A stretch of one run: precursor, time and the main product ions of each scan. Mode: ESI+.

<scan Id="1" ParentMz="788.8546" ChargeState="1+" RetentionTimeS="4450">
<MZ>771.944 770.932 753.945 752.875 603.638 284.274 184.172</MZ>
<intensity>100 39 14 4 8 5 16</intensity>
</scan>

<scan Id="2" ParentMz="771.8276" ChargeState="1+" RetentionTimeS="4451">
<MZ>753.835 744.953 715.800 701.760 687.761 645.709 603.761 575.634 561.614 547.581</MZ>
<intensity>100 13 10 10 12 10 9 9 9 10</intensity>
</scan>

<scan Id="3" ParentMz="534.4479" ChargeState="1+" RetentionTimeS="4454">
<MZ>324.361 296.330 270.316</MZ>
<intensity>6 100 6</intensity>
</scan>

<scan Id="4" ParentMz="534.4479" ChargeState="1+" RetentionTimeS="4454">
<MZ>518.404 517.479 516.542 476.465 324.300 297.310 296.315 268.253</MZ>
<intensity>6 15 19 4 5 5 100 4</intensity>
</scan>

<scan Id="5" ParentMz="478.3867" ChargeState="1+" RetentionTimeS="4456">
<MZ>461.422 460.349 446.313 442.500 433.529 420.313 419.409 324.724 296.219 168.052</MZ>
<intensity>34 100 5 5 10 7 6 6 6 11</intensity>
</scan>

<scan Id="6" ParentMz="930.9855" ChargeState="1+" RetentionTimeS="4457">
<MZ>914.032 913.084 896.093 895.030 878.117 659.824 631.755 629.739 603.574 409.238</MZ>
<intensity>100 43 34 7 6 4 18 5 12 4</intensity>
</scan>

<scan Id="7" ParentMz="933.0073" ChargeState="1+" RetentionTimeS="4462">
<MZ>916.087 915.227 914.439 898.102 880.028 659.605 633.690 631.805 605.733 577.667</MZ>
<intensity>100 32 6 64 17 10 18 7 19 5</intensity>
</scan>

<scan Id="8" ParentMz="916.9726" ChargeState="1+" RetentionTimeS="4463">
<MZ>900.062 899.133 882.021 864.070 843.110</MZ>
<intensity>26 10 100 12 3</intensity>
</scan>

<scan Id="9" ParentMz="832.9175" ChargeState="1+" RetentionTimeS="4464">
<MZ>815.950 814.979 813.828 798.003 734.932 590.804 576.687 520.634 342.341 184.069</MZ>
<intensity>100 51 3 6 4 4 6 5 6 15</intensity>
</scan>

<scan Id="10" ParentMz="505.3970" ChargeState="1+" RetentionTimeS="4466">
<MZ>497.359 488.673 487.653 478.382 447.516 445.477 429.431 379.345 295.126 193.204</MZ>
<intensity>20 12 100 8 8 21 13 7 11 10</intensity>
</scan>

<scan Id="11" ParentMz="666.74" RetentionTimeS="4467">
<MZ>648.029 353.783 352.772</MZ>
<intensity>100 16 11</intensity>
</scan>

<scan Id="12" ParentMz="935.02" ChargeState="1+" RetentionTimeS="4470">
<MZ>918.049 917.069 900.050 899.079 661.760</MZ>
<intensity>12 100 14 12 3</intensity>
</scan>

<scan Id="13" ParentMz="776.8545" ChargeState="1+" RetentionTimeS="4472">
<MZ>759.897 758.930 356.415 300.329 272.304</MZ>
<intensity>100 21 7 18 7</intensity>
</scan>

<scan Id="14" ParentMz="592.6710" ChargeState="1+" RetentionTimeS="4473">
<MZ>592.915 592.314</MZ>
<intensity>100 10</intensity>
</scan>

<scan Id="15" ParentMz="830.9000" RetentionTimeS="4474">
<MZ>813.935 812.916 796.071 795.076 732.926 562.711 184.038</MZ>
<intensity>100 45 11 6 19 3 13</intensity>
</scan>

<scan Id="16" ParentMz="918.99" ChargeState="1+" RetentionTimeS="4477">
<MZ>902.093 901.231 884.042 866.019</MZ>
<intensity>68 15 100 15</intensity>
</scan>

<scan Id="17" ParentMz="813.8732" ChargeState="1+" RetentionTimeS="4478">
<MZ>795.922 757.895 743.867 729.933 687.775 673.780 659.683 645.796 603.665 184.018</MZ>
<intensity>100 15 12 11 12 13 14 13 12 13</intensity>
</scan>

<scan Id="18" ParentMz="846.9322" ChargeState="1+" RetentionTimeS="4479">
<MZ>846.933 830.931 829.928 828.925 594.652 591.662 590.658 562.627 535.599 534.596</MZ>
<intensity>100 1 3 4 1 4 9 1 2 5</intensity>
</scan>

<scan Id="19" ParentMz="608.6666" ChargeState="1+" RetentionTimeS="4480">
<MZ>591.696 590.704 454.529 412.465 370.414 352.420 338.366 328.389 300.348 296.354</MZ>
<intensity>17 32 39 17 30 8 5 100 8 6</intensity>
</scan>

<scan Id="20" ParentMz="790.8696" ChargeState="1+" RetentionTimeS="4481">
<MZ>773.908 773.012 771.992 755.915 605.605 592.791 552.716 300.215</MZ>
<intensity>100 27 4 3 45 29 4 4</intensity>
</scan>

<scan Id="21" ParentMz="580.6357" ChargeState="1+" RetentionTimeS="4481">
<MZ>580.636 492.549 426.465 384.419 356.387 342.372 338.377 300.325 282.314 254.283</MZ>
<intensity>100 4 74 37 8 3 9 4 8 6</intensity>
</scan>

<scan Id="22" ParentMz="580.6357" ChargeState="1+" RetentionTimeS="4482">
<MZ>563.680 562.697 427.206 426.480 384.464 300.340 282.337</MZ>
<intensity>4 6 3 100 48 4 4</intensity>
</scan>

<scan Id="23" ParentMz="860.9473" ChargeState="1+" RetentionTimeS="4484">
<MZ>843.939 843.177 841.969 370.418</MZ>
<intensity>100 31 4 3</intensity>
</scan>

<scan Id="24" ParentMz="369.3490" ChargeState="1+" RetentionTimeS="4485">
<MZ>369.350 243.210 215.179 175.147 161.132 149.132 147.116 135.116 109.101 95.085</MZ>
<intensity>100 9 9 11 23 11 24 16 12 9</intensity>
</scan>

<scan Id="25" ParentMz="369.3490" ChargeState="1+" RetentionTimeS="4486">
<MZ>287.313 259.269 257.242 243.252 233.247 203.234 189.190 161.152 147.159 135.142</MZ>
<intensity>63 58 50 100 66 54 48 65 48 49</intensity>
</scan>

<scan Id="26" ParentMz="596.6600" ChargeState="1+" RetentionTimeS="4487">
<MZ>359.072 358.421</MZ>
<intensity>3 100</intensity>
</scan>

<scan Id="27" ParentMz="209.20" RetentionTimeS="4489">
<MZ>191.054 182.233 167.040 166.199 149.042 139.112</MZ>
<intensity>81 13 52 3 100 9</intensity>
</scan>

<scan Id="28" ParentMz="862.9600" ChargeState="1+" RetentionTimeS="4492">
<MZ>844.935 843.941 605.674 591.657 549.613 548.610 356.385 184.072 171.112 124.112</MZ>
<intensity>55 100 44 26 55 31 26 89 47 40</intensity>
</scan>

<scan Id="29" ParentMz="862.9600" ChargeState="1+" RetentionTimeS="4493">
<MZ>845.863 844.317 591.718</MZ>
<intensity>100 9 3</intensity>
</scan>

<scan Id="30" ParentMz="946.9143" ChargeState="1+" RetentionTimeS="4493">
<MZ>929.803 781.725 690.509 338.375 300.324 273.218 232.175 231.174 203.141 109.101</MZ>
<intensity>18 18 19 25 22 38 26 100 18 20</intensity>
</scan>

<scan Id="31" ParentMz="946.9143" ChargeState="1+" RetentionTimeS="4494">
<MZ>930.060 929.184 912.138 884.018 675.835 673.732 647.700 645.790 577.621 231.153</MZ>
<intensity>100 18 21 12 8 91 63 6 9 6</intensity>
</scan>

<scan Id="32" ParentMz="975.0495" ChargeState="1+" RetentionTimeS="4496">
<MZ>958.087 957.182 940.191 939.380 922.012 919.116 675.813 651.877 620.875 217.230</MZ>
<intensity>98 100 93 18 23 24 12 10 11 10</intensity>
</scan>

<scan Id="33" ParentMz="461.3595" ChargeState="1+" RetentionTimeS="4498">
<MZ>443.365 321.178 307.187 303.178 289.120 155.196 149.084 141.151 99.073 85.095</MZ>
<intensity>11 31 38 82 100 57 9 83 45 41</intensity>
</scan>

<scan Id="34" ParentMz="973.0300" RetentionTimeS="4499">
<MZ>956.087 955.059 938.088 937.068 927.122 920.197 917.111 913.073 704.761 664.785</MZ>
<intensity>56 100 55 9 8 10 19 8 9 30</intensity>
</scan>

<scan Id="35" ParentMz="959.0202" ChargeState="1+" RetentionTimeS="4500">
<MZ>942.152 941.368 924.137 923.502 906.100</MZ>
<intensity>30 11 100 7 15</intensity>
</scan>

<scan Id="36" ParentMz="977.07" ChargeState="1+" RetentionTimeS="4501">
<MZ>960.097 959.141 958.457 942.094 941.334 927.961 921.983 921.293 705.858 677.678</MZ>
<intensity>10 100 10 11 14 4 17 5 6 7</intensity>
</scan>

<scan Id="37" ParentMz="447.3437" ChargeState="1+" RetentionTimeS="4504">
<MZ>307.164 289.183 288.332 149.013 141.136</MZ>
<intensity>37 100 9 7 89</intensity>
</scan>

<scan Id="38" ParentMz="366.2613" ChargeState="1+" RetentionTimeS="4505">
<MZ>349.389 340.311 330.225 309.122 308.382 307.361 305.994 266.252 240.209 211.118</MZ>
<intensity>60 25 8 100 16 11 15 8 8 9</intensity>
</scan>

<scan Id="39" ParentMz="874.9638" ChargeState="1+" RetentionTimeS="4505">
<MZ>874.963 857.951 856.953 618.688 590.657 562.625 184.072</MZ>
<intensity>100 1 4 3 3 3 3</intensity>
</scan>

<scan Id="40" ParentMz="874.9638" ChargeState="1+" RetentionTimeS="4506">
<MZ>858.020 857.182 856.408 840.039 618.872 601.581 590.756 577.684 575.539 562.716</MZ>
<intensity>100 58 6 5 6 4 6 5 11 9</intensity>
</scan>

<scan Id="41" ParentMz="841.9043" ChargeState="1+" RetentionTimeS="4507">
<MZ>824.031 771.974 757.947 715.908 687.944 673.876 603.752 589.692 575.705 519.720</MZ>
<intensity>100 13 13 14 13 10 13 11 12 13</intensity>
</scan>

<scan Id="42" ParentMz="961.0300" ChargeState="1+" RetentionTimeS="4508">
<MZ>944.026 943.293 926.027 908.009 687.781 661.583 605.582</MZ>
<intensity>80 14 100 14 9 8 4</intensity>
</scan>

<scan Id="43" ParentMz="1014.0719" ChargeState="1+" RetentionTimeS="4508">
<MZ>996.041 900.452 482.725 391.448 372.393 260.053 257.241 196.109 189.830 165.012</MZ>
<intensity>100 51 55 56 59 53 53 55 56 54</intensity>
</scan>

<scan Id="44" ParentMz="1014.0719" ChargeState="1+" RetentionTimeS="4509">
<MZ>997.219 996.230 980.371 979.313 978.340 958.204 956.294 955.660 954.239 859.076</MZ>
<intensity>27 100 6 22 22 9 6 5 7 5</intensity>
</scan>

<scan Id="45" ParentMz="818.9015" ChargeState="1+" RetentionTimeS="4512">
<MZ>801.942 801.027</MZ>
<intensity>100 18</intensity>
</scan>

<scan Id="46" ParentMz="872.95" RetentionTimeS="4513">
<MZ>855.973 854.976 838.108 837.098 775.006 687.787 599.538 575.588</MZ>
<intensity>100 38 12 5 9 5 6 5</intensity>
</scan>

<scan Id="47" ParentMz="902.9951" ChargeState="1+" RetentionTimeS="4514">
<MZ>902.989 885.969 885.099 884.262 867.775 603.552</MZ>
<intensity>48 100 26 7 3 33</intensity>
</scan>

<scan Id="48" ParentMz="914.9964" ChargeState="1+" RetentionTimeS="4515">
<MZ>898.087 897.037 882.955 880.037 879.031 872.875 858.991 856.969 830.979 816.872</MZ>
<intensity>100 88 7 47 7 7 6 13 6 10</intensity>
</scan>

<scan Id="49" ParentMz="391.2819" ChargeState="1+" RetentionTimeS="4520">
<MZ>279.125 261.106 167.053 149.055 113.099 71.084</MZ>
<intensity>91 13 19 100 29 13</intensity>
</scan>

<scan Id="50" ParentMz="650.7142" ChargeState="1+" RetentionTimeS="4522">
<MZ>594.745 454.540 412.505 356.426 338.421 328.407</MZ>
<intensity>4 11 17 4 4 100</intensity>
</scan>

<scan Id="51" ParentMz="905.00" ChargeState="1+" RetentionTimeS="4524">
<MZ>887.967 887.171 886.058 631.562 605.585 604.806 603.455 577.617 356.413</MZ>
<intensity>100 30 6 6 27 7 14 10 7</intensity>
</scan>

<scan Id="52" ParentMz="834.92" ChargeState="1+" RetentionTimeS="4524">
<MZ>814.671 676.292 356.386 338.377 331.353 268.296 243.203 186.075 185.076 184.073</MZ>
<intensity>4 4 9 6 4 6 4 7 12 100</intensity>
</scan>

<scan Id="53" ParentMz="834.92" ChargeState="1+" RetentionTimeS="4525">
<MZ>818.095 817.104 745.093 680.866 563.579 535.653 474.455 357.756 356.289 184.107</MZ>
<intensity>100 70 11 50 23 10 9 9 12 17</intensity>
</scan>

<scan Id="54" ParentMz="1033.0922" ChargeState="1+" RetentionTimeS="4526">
<MZ>1016.088 1015.291 1000.054 998.152 980.204 968.222 950.154 945.120 733.871 731.767</MZ>
<intensity>35 100 27 48 27 30 18 20 31 37</intensity>
</scan>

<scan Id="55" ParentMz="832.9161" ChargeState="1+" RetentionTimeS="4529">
<MZ>815.981 815.025 787.107 594.706 356.374 300.346 184.058</MZ>
<intensity>100 32 10 4 5 3 23</intensity>
</scan>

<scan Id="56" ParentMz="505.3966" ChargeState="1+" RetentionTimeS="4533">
<MZ>489.582 488.526 487.551 469.309 447.338 446.205 445.273 393.359 281.277 179.202</MZ>
<intensity>17 12 100 18 11 13 10 16 12 12</intensity>
</scan>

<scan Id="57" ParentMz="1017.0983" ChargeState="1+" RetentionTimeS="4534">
<MZ>1000.121 999.208 982.204 964.184 941.990 743.795 717.777 715.740 689.705 605.774</MZ>
<intensity>100 68 52 20 10 7 21 11 11 7</intensity>
</scan>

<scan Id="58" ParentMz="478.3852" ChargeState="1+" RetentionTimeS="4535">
<MZ>461.391 460.314 446.116 443.308 442.514 422.396 421.299 420.378 391.404 168.131</MZ>
<intensity>65 100 8 20 16 11 10 20 9 16</intensity>
</scan>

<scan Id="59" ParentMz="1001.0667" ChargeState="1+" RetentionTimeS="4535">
<MZ>927.054 700.797 485.379 465.142 407.194 299.835 233.862 128.134 97.973</MZ>
<intensity>100 65 80 74 92 82 68 72 78</intensity>
</scan>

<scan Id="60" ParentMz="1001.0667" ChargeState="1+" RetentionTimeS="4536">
<MZ>984.157 983.190 966.194 965.126 948.157 927.236 538.584</MZ>
<intensity>30 23 100 5 10 12 4</intensity>
</scan>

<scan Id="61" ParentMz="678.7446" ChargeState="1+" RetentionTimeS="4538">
<MZ>661.700 660.859 590.761 548.717 356.430 310.383 300.340 272.308</MZ>
<intensity>10 6 4 5 15 10 72 100</intensity>
</scan>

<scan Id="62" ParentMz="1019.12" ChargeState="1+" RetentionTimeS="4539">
<MZ>1002.240 1001.194 984.158 983.198 747.942 745.814 719.775 717.785 691.876 605.741</MZ>
<intensity>12 100 19 11 8 13 28 22 7 29</intensity>
</scan>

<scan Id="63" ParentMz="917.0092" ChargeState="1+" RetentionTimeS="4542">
<MZ>900.015 898.979 882.111</MZ>
<intensity>100 25 6</intensity>
</scan>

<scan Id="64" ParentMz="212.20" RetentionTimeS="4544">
<MZ>195.209 194.192 180.166 179.231 171.172 167.052 152.111 141.166 72.058 58.025</MZ>
<intensity>40 33 13 17 11 10 39 91 100 29</intensity>
</scan>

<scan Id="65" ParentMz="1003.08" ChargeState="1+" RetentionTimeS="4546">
<MZ>986.088 985.206 968.090 950.188 929.168</MZ>
<intensity>100 18 81 7 7</intensity>
</scan>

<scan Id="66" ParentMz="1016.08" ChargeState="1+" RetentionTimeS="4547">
<MZ>999.811 999.170 998.174 981.223 980.293 963.269 716.812 688.890 660.700 659.884</MZ>
<intensity>7 100 29 30 7 9 7 11 7 9</intensity>
</scan>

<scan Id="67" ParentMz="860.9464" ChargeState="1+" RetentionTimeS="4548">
<MZ>356.387 300.325 185.076 184.073 111.116 97.100</MZ>
<intensity>17 13 7 100 3 4</intensity>
</scan>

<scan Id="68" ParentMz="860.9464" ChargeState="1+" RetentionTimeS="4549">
<MZ>843.958 843.089 356.382</MZ>
<intensity>100 14 4</intensity>
</scan>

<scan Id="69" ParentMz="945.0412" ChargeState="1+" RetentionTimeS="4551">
<MZ>928.099 927.232 926.428 910.244</MZ>
<intensity>100 35 6 5</intensity>
</scan>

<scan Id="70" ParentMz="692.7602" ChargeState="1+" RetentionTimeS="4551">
<MZ>692.761 675.755 674.751 604.673 380.423 370.403 352.392 300.325 286.309 282.314</MZ>
<intensity>100 2 6 2 6 2 6 2 3 19</intensity>
</scan>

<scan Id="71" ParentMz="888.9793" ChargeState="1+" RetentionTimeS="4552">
<MZ>769.968 743.658 728.985 622.712 577.632 338.374 300.326 184.074 157.100 122.986</MZ>
<intensity>14 16 14 18 15 18 30 30 100 15</intensity>
</scan>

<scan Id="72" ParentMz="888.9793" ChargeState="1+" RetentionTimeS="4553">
<MZ>872.985 872.018 870.982 844.943 831.748 736.332 590.804</MZ>
<intensity>100 22 4 4 4 3 5</intensity>
</scan>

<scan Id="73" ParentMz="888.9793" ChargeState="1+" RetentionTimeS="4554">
<MZ>871.900 870.767 589.654 338.351 300.365</MZ>
<intensity>100 23 5 4 4</intensity>
</scan>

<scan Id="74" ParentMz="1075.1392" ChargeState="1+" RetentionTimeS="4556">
<MZ>1058.196 1057.292 1040.338 1027.892 1010.199 774.842 691.806 690.811 689.732 663.841</MZ>
<intensity>67 79 46 97 60 44 100 89 83 52</intensity>
</scan>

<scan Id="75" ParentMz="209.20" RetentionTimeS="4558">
<MZ>191.086 189.919 167.062 149.025 139.138</MZ>
<intensity>94 4 57 100 13</intensity>
</scan>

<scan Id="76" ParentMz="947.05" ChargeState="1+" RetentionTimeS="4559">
<MZ>929.963 928.599 647.831</MZ>
<intensity>100 7 3</intensity>
</scan>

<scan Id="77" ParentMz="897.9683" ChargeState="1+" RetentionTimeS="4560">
<MZ>881.013 880.095 842.068 828.064 757.997 729.988 715.824 687.867 673.930 603.647</MZ>
<intensity>13 100 12 12 9 9 10 9 11 12</intensity>
</scan>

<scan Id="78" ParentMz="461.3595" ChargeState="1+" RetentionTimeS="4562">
<MZ>321.328 307.172 303.091 289.100 155.110 149.085 141.119 99.120 85.099 83.114</MZ>
<intensity>25 45 82 100 77 9 94 55 37 11</intensity>
</scan>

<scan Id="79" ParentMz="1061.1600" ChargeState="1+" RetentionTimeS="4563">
<MZ>1044.222 1043.144 1026.216 1025.333 1006.012</MZ>
<intensity>5 100 7 9 3</intensity>
</scan>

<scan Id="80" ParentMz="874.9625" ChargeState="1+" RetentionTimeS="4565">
<MZ>858.047 857.072 829.080 689.861 603.600 601.662 577.525 575.501</MZ>
<intensity>100 28 3 5 5 4 5 10</intensity>
</scan>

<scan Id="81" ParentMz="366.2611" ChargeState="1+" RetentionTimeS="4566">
<MZ>349.373 348.358 340.115 322.277 321.343 311.317 310.344 309.033 279.128 212.252</MZ>
<intensity>20 28 35 12 18 7 8 100 9 8</intensity>
</scan>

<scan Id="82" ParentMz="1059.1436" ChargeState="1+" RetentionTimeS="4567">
<MZ>1042.201 1041.295 1024.237 1023.175 1017.141 1006.272 1003.949 983.158 966.125 635.842</MZ>
<intensity>100 43 60 9 4 26 4 9 4 4</intensity>
</scan>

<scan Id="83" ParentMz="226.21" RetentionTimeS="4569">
<MZ>209.255 208.238 193.220 185.042 181.203 180.186 167.163 166.102 164.177 155.086</MZ>
<intensity>63 100 24 13 9 48 19 55 22 12</intensity>
</scan>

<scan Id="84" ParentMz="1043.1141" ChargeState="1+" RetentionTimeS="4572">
<MZ>1026.242 1025.288 1008.189 990.259 969.250 950.246 687.786</MZ>
<intensity>31 14 100 14 9 3 4</intensity>
</scan>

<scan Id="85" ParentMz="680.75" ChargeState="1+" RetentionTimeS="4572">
<MZ>358.393 357.390 356.387 339.380</MZ>
<intensity>54 100 48 5</intensity>
</scan>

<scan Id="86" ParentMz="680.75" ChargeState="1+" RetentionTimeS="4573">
<MZ>358.419 357.422</MZ>
<intensity>51 100</intensity>
</scan>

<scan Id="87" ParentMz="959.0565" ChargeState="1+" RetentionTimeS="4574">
<MZ>942.149 941.378 940.488 924.168 898.930 659.692</MZ>
<intensity>100 40 7 11 3 5</intensity>
</scan>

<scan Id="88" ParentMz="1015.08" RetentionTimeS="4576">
<MZ>998.153 997.297 980.201</MZ>
<intensity>100 12 4</intensity>
</scan>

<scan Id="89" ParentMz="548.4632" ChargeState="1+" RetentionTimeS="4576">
<MZ>510.568 490.331 404.383 218.915 208.111 196.997 184.093 160.936 135.081 103.061</MZ>
<intensity>27 100 29 29 30 32 27 26 29 32</intensity>
</scan>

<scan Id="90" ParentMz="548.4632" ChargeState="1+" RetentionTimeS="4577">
<MZ>531.584 530.541 513.734 504.000 490.492 489.268 488.400 475.459 313.339 292.296</MZ>
<intensity>81 74 15 14 100 15 17 21 18 17</intensity>
</scan>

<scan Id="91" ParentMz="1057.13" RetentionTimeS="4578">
<MZ>1040.278 1039.245 1023.066 1022.128 1004.359 944.248 787.378 760.032 629.964 311.365</MZ>
<intensity>100 36 9 55 13 7 4 5 4 5</intensity>
</scan>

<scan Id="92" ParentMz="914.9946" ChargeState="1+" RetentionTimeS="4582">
<MZ>898.165 897.197 880.168 879.073 855.072 646.895 590.835</MZ>
<intensity>100 53 22 5 3 4 4</intensity>
</scan>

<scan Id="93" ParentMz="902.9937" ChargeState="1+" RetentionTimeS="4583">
<MZ>902.995 885.987 884.985 646.720 594.652 591.661 590.657 352.393 296.330 184.073</MZ>
<intensity>100 5 20 20 3 6 41 8 3 6</intensity>
</scan>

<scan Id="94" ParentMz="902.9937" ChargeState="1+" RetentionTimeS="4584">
<MZ>886.046 885.109 603.641 591.760 590.738</MZ>
<intensity>100 23 16 3 5</intensity>
</scan>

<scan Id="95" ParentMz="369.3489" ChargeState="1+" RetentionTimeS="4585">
<MZ>369.350 243.210 215.178 175.147 161.132 149.132 147.116 135.116 109.100 95.085</MZ>
<intensity>100 9 8 9 21 9 20 15 10 8</intensity>
</scan>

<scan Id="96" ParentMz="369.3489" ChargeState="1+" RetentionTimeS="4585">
<MZ>287.347 273.318 259.228 257.236 243.231 233.239 203.176 189.188 161.132 135.121</MZ>
<intensity>63 44 55 47 100 57 44 43 64 51</intensity>
</scan>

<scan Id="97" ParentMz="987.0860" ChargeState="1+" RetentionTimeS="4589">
<MZ>987.099 970.677 970.053 969.213 968.297 952.170 715.858 687.651 661.647 659.562</MZ>
<intensity>100 5 97 38 13 8 5 20 4 7</intensity>
</scan>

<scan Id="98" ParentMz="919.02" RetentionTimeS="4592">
<MZ>902.061 901.108 900.164 864.105 859.039 680.822 646.917 638.887 634.808 619.888</MZ>
<intensity>100 36 6 5 9 11 6 4 7 5</intensity>
</scan>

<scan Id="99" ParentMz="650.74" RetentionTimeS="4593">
<MZ>594.766 576.748</MZ>
<intensity>100 6</intensity>
</scan>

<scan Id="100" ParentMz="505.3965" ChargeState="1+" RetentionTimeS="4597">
<MZ>496.904 488.528 487.444 469.341 461.272 393.478 347.339 267.266 193.167 151.197</MZ>
<intensity>14 21 100 13 15 14 14 14 16 16</intensity>
</scan>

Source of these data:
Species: Homo sapiens
MS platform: LTQ Orbitrap Velos
This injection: extract: MPLEx chloroform phase (lipids); treatment: icMERS-CoV infection; time: 0 h; method: lipidomics, positive mode, HSS T3 column, LTQ Orbitrap Velos; material: primary human microvascular endothelial cells
Title: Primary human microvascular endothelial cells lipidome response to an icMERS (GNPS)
